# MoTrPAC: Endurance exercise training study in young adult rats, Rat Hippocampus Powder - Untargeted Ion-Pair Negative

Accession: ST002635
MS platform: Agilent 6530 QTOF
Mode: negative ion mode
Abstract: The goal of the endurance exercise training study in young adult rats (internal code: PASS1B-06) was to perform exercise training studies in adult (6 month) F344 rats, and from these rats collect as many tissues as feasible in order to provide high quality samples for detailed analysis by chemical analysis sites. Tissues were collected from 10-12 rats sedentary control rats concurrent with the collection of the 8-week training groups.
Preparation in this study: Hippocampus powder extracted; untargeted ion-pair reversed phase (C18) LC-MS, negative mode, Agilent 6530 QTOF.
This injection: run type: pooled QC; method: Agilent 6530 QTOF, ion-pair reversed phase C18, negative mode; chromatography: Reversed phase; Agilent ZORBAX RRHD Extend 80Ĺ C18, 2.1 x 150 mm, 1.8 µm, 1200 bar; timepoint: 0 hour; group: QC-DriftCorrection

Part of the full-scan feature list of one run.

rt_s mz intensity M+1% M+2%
861 1001.024 1.5e3 - -
861 986.020 1.4e3 - -
861 980.144 1.3e3 - -
861 1073.016 1.2e3 - -
861 972.028 1.1e3 - -
861 941.004 9.8e2 - -
862 471.249 4.4e3 41 -
862 563.294 3.8e3 - -
862 1063.118 3.1e3 55 -
862 436.094 2.6e3 - -
862 96.958 2.2e3 - -
862 750.388 1.9e3 - -
862 1104.016 1.7e3 - -
862 1116.026 1.7e3 - -
862 1156.039 1.7e3 - -
862 1122.028 1.7e3 - -
862 352.116 1.7e3 - -
862 990.013 1.7e3 - -
862 692.443 1.6e3 - -
862 1008.006 1.6e3 - -
862 1095.000 1.5e3 - -
862 1160.031 1.5e3 - -
862 1051.008 1.5e3 - -
862 1133.016 1.4e3 111 -
862 512.292 1.4e3 - -
862 964.008 1.3e3 - -
862 1005.008 1.3e3 - -
862 975.000 1.1e3 - -
862 551.311 1.0e3 - -
862 495.308 9.6e2 - -
863 944.962 3.3e3 - -
863 1179.039 1.9e3 - -
863 1065.012 1.4e3 - -
863 1000.051 1.3e3 - -
863 1047.030 1.2e3 - -
863 944.016 9.6e2 - -
864 585.274 3.8e3 - -
864 484.265 3.3e3 - -
864 670.250 3.0e3 - -
864 840.200 2.8e3 - -
